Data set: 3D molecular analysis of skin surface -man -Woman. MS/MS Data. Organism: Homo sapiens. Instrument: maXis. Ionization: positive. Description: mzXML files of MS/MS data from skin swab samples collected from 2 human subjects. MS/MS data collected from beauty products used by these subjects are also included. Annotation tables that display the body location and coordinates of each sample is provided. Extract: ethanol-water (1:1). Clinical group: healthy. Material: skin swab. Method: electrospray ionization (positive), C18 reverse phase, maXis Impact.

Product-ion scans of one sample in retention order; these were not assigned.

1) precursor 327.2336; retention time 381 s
+++ [over 50%] | 285.2780
++ [15 to 50%] | 327.2362	325.3347	286.2774	269.2406	267.2646	267.1712	243.9823	171.0120	147.1135	135.1123	127.0749	97.0756
+ [up to 15%] | 309.2924	309.1629	307.1612	267.2915	266.8818	171.0302

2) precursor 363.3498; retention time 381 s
+++ [over 50%] | 361.2446	292.9770	287.1646	274.9287	267.2294	264.0833	243.1248	230.0894	205.1131	195.1228	185.0523	133.0866	123.1176	98.9888
++ [15 to 50%] | 361.1349	361.0706	306.2513	196.1280	177.1130	156.0227	154.9903	151.0934	146.8938	99.0422

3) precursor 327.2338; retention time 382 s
+++ [over 50%] | 309.2850	303.2892	286.2840	285.3163	285.2734	276.9583	268.1150	265.1580	236.2119	215.0371	211.0868	210.1944	199.0398	172.9377	121.0091	99.0838
++ [15 to 50%] | 325.1262	284.1712	268.0661	267.2669	267.1188	179.1794	95.0511

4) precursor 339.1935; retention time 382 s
+++ [over 50%] | 337.3270	337.0982	324.3187	306.3174	296.1738	295.1747	263.0075	255.1857	197.0459	167.1049	142.9413	129.0632
++ [15 to 50%] | 228.2819	159.1201
+ [up to 15%] | 337.1918

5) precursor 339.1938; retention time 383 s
+++ [over 50%] | 337.2065	337.1224	337.0895	324.3245	311.2269	301.8757	297.1678	286.1977	240.0504	144.9419	142.9400	140.1146	132.0464
++ [15 to 50%] | 189.0339

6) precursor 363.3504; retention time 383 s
+++ [over 50%] | 331.2221	285.2021	235.2556	231.1744	231.0897	221.0727	203.0861	195.1183	177.1130	153.9837	137.0109	133.0797	103.0629
++ [15 to 50%] | 348.2693	312.2704	226.7930
+ [up to 15%] | 235.1214

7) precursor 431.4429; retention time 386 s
+++ [over 50%] | 429.3735
++ [15 to 50%] | 429.3208	428.3740	310.2808	296.2919
+ [up to 15%] | 429.7238	429.6979	429.2559	428.3047	428.1771	413.4129	412.2928	388.1389	387.7156	386.1108	374.1766	372.1662	369.1639	367.1999	347.1454	344.1450	343.1932	339.1526	309.2731	273.2159	227.1681	220.0238	209.0364	189.1600	155.1095	133.1028	131.1038	127.1512	109.1003	104.9565	96.0881

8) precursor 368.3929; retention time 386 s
+++ [over 50%] | 345.2063	327.1967
++ [15 to 50%] | 366.1385	366.0987	349.1690	348.1992	346.2130	334.3114	329.8947	328.1967	327.2831	315.1892	307.8766	294.1059	287.7318	286.1643	285.2965	283.2565	280.1671	278.1489	275.1865	274.2267	269.1231	259.2392	240.1247	233.0604	227.0511	212.1176	184.2008	175.1141	125.1330	91.0529

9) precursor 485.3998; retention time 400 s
+++ [over 50%] | 359.2058
++ [15 to 50%] | 483.2316	466.3863	457.2988	450.4986	425.1805	424.8030	424.1798	411.1541	395.7246	379.2865	360.2207	341.2310	291.2307	276.1545	263.1789	254.1412	247.2079	233.0677	227.1770	224.1369	221.0788	212.2480	210.1340	201.1653	190.1191	177.1128	166.1084	166.0879	165.0905	155.1020	133.0881	132.0762	121.0990	121.0596	102.0654

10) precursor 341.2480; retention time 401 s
+++ [over 50%] | 335.1964	324.2624	322.2267	319.7382	319.1940	298.9856	280.9837	264.0448	246.9316	217.1259	213.0460	211.0350	173.0177	123.0448	118.9408
++ [15 to 50%] | 337.9234	336.7137	249.9427	249.1316	201.1287	159.1203

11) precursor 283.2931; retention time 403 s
+++ [over 50%] | 265.2494	247.2384	243.2278	241.1159	207.1793	191.1772	182.1649	173.1554	159.1355	126.1346	91.8905
++ [15 to 50%] | 162.9030

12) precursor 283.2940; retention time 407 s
+++ [over 50%] | 265.1386	240.2648	240.2231	179.9260	174.1856	155.1093	149.1380
++ [15 to 50%] | 266.8620	248.2433	247.2410	245.2269	244.9528	240.0443	235.0024	211.9377

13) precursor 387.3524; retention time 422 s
+++ [over 50%] | 239.2350	151.1523
++ [15 to 50%] | 385.3381	385.2771	385.2314	385.1457	380.2560	380.0737	367.7186	367.2837	366.2052	348.2028	344.0194	343.2005	313.2674	298.9615	295.1887	281.7547	265.1777	249.1630	240.2347	213.8891	207.2020	181.9445	156.0278	155.9259	135.0013	131.0660	112.9924
+ [up to 15%] | 336.3486	278.0459	205.0506	109.1044

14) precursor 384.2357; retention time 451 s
+++ [over 50%] | 272.0699
++ [15 to 50%] | 382.2949	377.7889	374.3372	370.9376	368.3933	366.8785	354.3557	350.3418	347.9865	346.2069	345.2079	341.2264	338.3359	327.8007	327.6674	324.9929	322.3043	297.3663	296.8997	273.0751	272.8074	271.0714	269.2039	266.0040	231.0832	219.1326	195.2341	165.1195	158.9642	91.9549

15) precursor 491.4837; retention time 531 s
+++ [over 50%] | 489.3600	451.3540	447.4075	341.3446	239.1445	134.0898	133.0869
++ [15 to 50%] | 488.3665	488.3160	470.3581	453.3593	452.3548	451.4081	447.1396	425.2020	385.3885	385.3615	376.8768	357.1387	356.9883	342.3462	313.2991	299.8506	296.3324	270.9778	240.1437	221.1355	218.9129	211.2477	195.1220	177.1128	167.1980	135.0027	129.9265	127.1425	111.1179

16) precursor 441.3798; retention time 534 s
+++ [over 50%] | 381.3388	301.1229
++ [15 to 50%] | 438.4958	438.3792	438.3042	401.0369	374.1729	327.2651	315.0056	271.1739	265.1487	263.2371	226.9432	122.0162
+ [up to 15%] | 439.3505	422.7591	189.7791

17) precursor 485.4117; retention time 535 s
+++ [over 50%] | 483.3534	446.1880	381.3510	359.0281	326.0421	286.9659	247.9895	226.9550
++ [15 to 50%] | 483.4283	482.5551	481.8326	478.3053	446.7093	418.9784	386.3139	305.1346	304.9001	291.2393	283.2999	279.0422	261.8118	213.0546	101.0867

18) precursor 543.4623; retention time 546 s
+++ [over 50%] | 270.9750
++ [15 to 50%] | 541.8365	541.3317	541.2993	540.9290	540.3275	537.6434	532.7267	509.9373	506.4607	503.2548	491.8562	490.4053	487.8703	481.8235	478.2266	468.9291	456.8431	455.0754	436.1980	431.2745	427.9130	406.9430	398.3032	379.6621	364.8998	339.9012	317.9753	309.8102	271.9760	268.9334	265.1515	214.1655	175.0770	171.0586	134.9977

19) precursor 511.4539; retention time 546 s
+++ [over 50%] | 511.4585
++ [15 to 50%] | 509.4297	509.3578	509.2725	509.1872	508.5767	508.4645	508.3344	508.2267	494.4413	474.2958	469.3644	442.1238	441.3268	440.9446	393.3465	381.8871	376.9875	374.9040	356.0252	346.8558	337.7840	313.9605	309.9853	298.3387	294.1089	270.9850	257.2751	257.2055	199.0960	158.9670	135.0024
+ [up to 15%] | 453.4086	361.2181	273.1597	181.7806

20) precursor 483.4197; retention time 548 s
+++ [over 50%] | 481.2616	481.1386	464.4631	272.6965
++ [15 to 50%] | 481.5540	481.3525	480.5451	451.3353	445.8100	441.2989	395.1368	375.2514	358.1013	334.2207	317.0999	297.3329	270.9838	219.0862	186.8843	147.1111	134.9944
+ [up to 15%] | 481.1866	201.1259

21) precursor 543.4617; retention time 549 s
+++ [over 50%] | 270.9797
++ [15 to 50%] | 541.3837	541.3275	539.9301	538.1698	536.6429	535.3806	516.2844	493.0267	485.9911	485.1755	433.1116	429.9245	426.8314	421.1236	412.0663	406.9528	355.1924	342.9828	337.9379	314.9982	310.7918	306.2131	302.9036	300.2944	296.9828	283.2898	271.9837	269.9953	236.1111	176.8457	150.9737	135.0012	125.1529	107.9664

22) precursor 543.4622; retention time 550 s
+++ [over 50%] | 541.3949	541.3586	270.9796	134.9990
++ [15 to 50%] | 540.8370	540.4622	540.3835	540.3326	513.0973	503.8581	503.4830	486.4213	482.2652	476.9615	458.9492	448.0394	430.2837	407.9484	406.9603	365.1359	351.6758	342.0396	338.9777	336.9218	328.0682	320.8706	298.9786	281.0002	279.8539	259.2263	202.9899	163.9636	107.0421

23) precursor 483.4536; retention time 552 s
+++ [over 50%] | 481.2627
++ [15 to 50%] | 481.5490	481.3643	481.1517	480.5015	480.3314	467.1086	461.0385	442.3210	441.2963	439.0001	436.2443	395.6829	372.8921	369.8395	327.1175	315.0143	309.9822	293.0591	281.9251	270.9838	254.1317	252.2572	219.9913	165.9162	158.0878	149.8462

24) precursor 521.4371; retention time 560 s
+++ [over 50%] | 314.9998	270.9767
++ [15 to 50%] | 519.4776	519.4173	519.3674	519.3049	519.2930	519.2325	519.0953	518.6738	512.2403	503.5714	455.3170	432.0845	387.9975	377.9809	345.9666	338.9624	316.8547	298.3488	292.9767	283.8759	282.0482	276.1407	271.3076	216.9174	170.9414	160.0652	98.1372

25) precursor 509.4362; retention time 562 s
+++ [over 50%] | 507.3993	507.3321	507.1148	461.0807	438.9245	438.2494	416.4078	414.9432	376.9876	374.0376	371.3178	367.3062	306.9656	306.8889	255.2525	246.8625	210.1194	179.9954	173.0738
++ [15 to 50%] | 502.1216	473.6726	473.2050	450.3883	422.3944	418.0703	372.9608	359.0354	353.7310	325.1441	315.0051	273.2650	265.9590	262.9333	200.9394	171.0586	97.8654

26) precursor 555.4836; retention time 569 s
+++ [over 50%] | 553.4929	552.3632	551.9032	510.4094	503.1701	491.2828	482.4659	468.3649	463.0699	272.3316	270.9737	265.9623	249.0749	226.9533	210.1281	201.8573	135.0035	102.0895
++ [15 to 50%] | 553.8708	553.3857	552.4261	552.3212	547.1069	536.2832	534.9384	523.3710	511.3675	407.3334	396.9740	395.2551	113.0156

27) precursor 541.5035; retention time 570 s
+++ [over 50%] | 270.9788
++ [15 to 50%] | 539.4006	539.3463	539.3162	539.2621	538.2852	528.4320	513.3585	512.3896	512.3580	503.0899	495.3895	479.4069	474.9496	468.7096	458.9426	456.4521	410.2666	407.2090	402.9316	386.1769	368.2528	363.1231	311.3042	283.2563	271.9771	268.9499	226.9490	200.9564	184.8900	180.0863	134.9994	131.0695

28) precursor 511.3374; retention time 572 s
+++ [over 50%] | 142.9381
++ [15 to 50%] | 508.5863
+ [up to 15%] | 509.6052	509.3267	509.2638	508.5478	508.3249	507.8144	478.8537	478.3487	474.2880	471.3456	465.1921	464.4413	462.1797	451.3604	445.8685	424.8972	382.3191	378.9144	374.9967	370.2910	323.9577	309.9795	270.9740	243.1281	242.9202	164.9460	144.9273	107.9644

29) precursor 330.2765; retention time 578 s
+++ [over 50%] | 325.8267	289.9978	288.9310	265.9594	265.8750	191.0559	174.0872
++ [15 to 50%] | 328.2486	327.7296	313.2738	269.0252	261.9601	260.9465	243.9481	240.2697	231.0930	229.0796	213.0751	204.1086	202.0979	192.0612	190.0533	135.0036	119.0841	115.0045

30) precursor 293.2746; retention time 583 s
+++ [over 50%] | 160.1332
++ [15 to 50%] | 161.1361
+ [up to 15%] | 291.1953	291.1580	274.3124	274.2177	273.2171	270.0412	257.1735	238.1429	217.8773	161.1557	159.8743	159.8164	158.9848	158.9631	151.8823	147.1618	142.1217	134.9458	123.1067	121.8667	102.0996	98.0605	94.9562	75.0371

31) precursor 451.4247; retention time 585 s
+++ [over 50%] | 381.2968	315.0042	247.0148	245.9475
++ [15 to 50%] | 449.3968	449.1943	449.1440	444.8901	414.3681	397.8947	389.1823	385.6963	385.1884	382.2982	381.9886	375.9965	341.0362	316.0305	315.9774	315.0337	314.8253	254.2839	244.9311	237.1183	199.0905	135.0012	123.8828	120.1527

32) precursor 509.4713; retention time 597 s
+++ [over 50%] | 507.3265
++ [15 to 50%] | 507.8643	507.8112	507.3718	507.1936	506.8465	506.5688	506.2956	501.7833	467.3710	465.2568	411.0573	384.9464	381.8798	375.1280	369.1548	368.7879	316.2251	316.0235	314.9949	312.3270	298.3494	285.2796	280.2969	271.9773	270.9478	158.9597
+ [up to 15%] | 507.5098	498.2680	372.9996

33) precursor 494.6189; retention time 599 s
+++ [over 50%] | 492.1390	471.2636	388.7976	371.3487	357.0287	273.0678	271.3113	240.2726	170.1802	158.9571	134.9966
++ [15 to 50%] | 492.4437	455.8147	455.3050	449.4051	432.3417	428.9307	422.4805	420.4338	409.1509	395.9242	362.9350	361.9979	359.0256	299.3503	298.3477	284.3190	270.9673	270.3150	242.2744	241.2668	239.0249	136.0065

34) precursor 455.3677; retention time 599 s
+++ [over 50%] | 453.5247	453.2034	452.5138	313.2012	132.9879
++ [15 to 50%] | 453.3804	453.2800	453.2519	452.2867	426.8602	415.3773	413.2912	413.2589	407.2292	401.2088	331.8455	313.1573	311.2972	285.2795	270.9771	261.1328	249.2571	201.1822	173.0739	121.0158

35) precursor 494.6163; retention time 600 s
+++ [over 50%] | 451.3864	400.1808	312.7143	270.9882	270.3179	203.9098	135.0037
++ [15 to 50%] | 492.2987	492.2501	491.4425	491.3896	479.9132	450.8539	433.4851	425.3040	425.1276	417.7010	391.3489	368.0129	360.7047	359.0256	356.8976	299.3542	298.3416	294.9501	288.9113	284.3262	279.2055	271.9742	271.3266	268.3034	243.0168	226.9505	158.9648	158.8018	97.1052

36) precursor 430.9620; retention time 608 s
+++ [over 50%] | 226.9515
++ [15 to 50%] | 429.1744	311.2923	227.9667	208.9618	158.9653	151.0399	133.0868
+ [up to 15%] | 429.3105	429.2198	427.1362	395.3705	387.2654	295.2197	275.9530	162.9054

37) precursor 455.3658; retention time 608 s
+++ [over 50%] | 453.8291	453.2358	452.5226	414.1823	313.1942
++ [15 to 50%] | 453.5179	451.3547	420.2426	394.8642	393.3354	385.1966	384.0102	371.2420	353.0322	284.9069	279.1523	255.2689	255.1543	229.1460	150.0145

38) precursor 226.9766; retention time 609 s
+++ [over 50%] | 185.1066	158.9624	114.9553	98.9631	90.9769
++ [15 to 50%] | 225.1120	197.0963	196.0918	182.0839	170.9052	156.0650	144.9563	125.9690	123.0800
